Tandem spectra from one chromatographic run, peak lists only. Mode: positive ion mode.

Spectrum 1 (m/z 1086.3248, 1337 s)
280.8978; 182
355.0911; 447
429.0700; 333
503.1088; 207
504.1705; 231
577.1119; 277
1036.8645; 179
1037.6566; 205
1038.2706; 999
1052.3243; 272

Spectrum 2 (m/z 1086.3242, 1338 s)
281.0703; 174
355.1727; 528
429.2205; 396
445.1895; 155
503.1353; 278
577.1346; 270
1035.7659; 271
1036.6525; 240
1037.4525; 999
1051.4512; 471

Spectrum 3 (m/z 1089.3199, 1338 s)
280.9768; 231
330.1458; 268
342.2018; 238
430.0733; 654
492.0710; 293
504.2003; 749
505.3029; 478
1039.5531; 989
1040.4048; 999
1054.4536; 562

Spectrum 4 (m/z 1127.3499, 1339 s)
817.0684; 358
855.3015; 464
876.9520; 611
905.2518; 552
957.0464; 395
965.1316; 999
967.8771; 634
1039.0233; 658
1068.8085; 386
1089.6392; 438

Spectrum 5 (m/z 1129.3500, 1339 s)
505.3881; 326
575.6411; 262
769.6323; 208
830.8011; 286
995.4995; 221
1028.9723; 216
1041.3853; 999
1076.0103; 227
1076.8495; 187
1116.1207; 202

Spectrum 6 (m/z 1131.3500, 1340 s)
357.2309; 362
481.2477; 406
505.2385; 287
803.8544; 427
885.7761; 289
1041.2982; 418
1071.9750; 529
1094.7659; 499
1112.7677; 999
1114.9038; 471

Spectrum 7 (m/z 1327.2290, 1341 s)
1101.0491; 226
1115.1630; 295
1130.8905; 209
1188.1559; 142
1189.1526; 649
1203.1727; 285
1205.1890; 194
1221.1818; 305
1277.0498; 999
1293.1399; 567

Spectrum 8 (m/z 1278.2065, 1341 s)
556.4312; 100
835.8323; 129
921.7593; 68
1026.9886; 168
1128.9326; 75
1190.1875; 999
1219.5164; 80
1224.1051; 73
1242.7220; 133
1259.9481; 73

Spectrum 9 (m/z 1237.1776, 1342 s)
1101.0120; 342
1115.0776; 374
1130.9243; 110
1188.2649; 84
1189.0444; 944
1202.5111; 197
1203.1998; 448
1204.2568; 89
1205.1107; 426
1221.0474; 999

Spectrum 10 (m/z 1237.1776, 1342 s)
1099.0624; 54
1100.1338; 339
1113.2930; 84
1114.2469; 180
1129.7124; 52
1130.3290; 75
1188.1022; 999
1202.0408; 379
1204.1550; 315
1220.1765; 583

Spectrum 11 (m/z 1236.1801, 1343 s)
1025.0624; 95
1099.0890; 455
1113.0385; 262
1129.1405; 84
1187.0192; 999
1200.4519; 57
1201.1323; 335
1203.0276; 631
1217.9636; 104
1219.0712; 720

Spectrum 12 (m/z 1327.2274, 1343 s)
1099.9509; 166
1114.0684; 219
1174.1388; 172
1188.0568; 953
1202.1127; 285
1204.0408; 359
1220.0081; 581
1276.0192; 999
1291.5775; 328
1292.3065; 499

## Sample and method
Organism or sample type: Homo sapiens
Instrument: LTQ Velos ETD
Preparation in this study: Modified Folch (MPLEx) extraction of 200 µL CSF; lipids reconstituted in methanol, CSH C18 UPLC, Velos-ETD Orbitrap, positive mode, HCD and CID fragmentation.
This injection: method: lipidomics LC-MS/MS positive mode; material: cerebrospinal fluid; clinical group: reference population (no known metabolic disease)
Dataset: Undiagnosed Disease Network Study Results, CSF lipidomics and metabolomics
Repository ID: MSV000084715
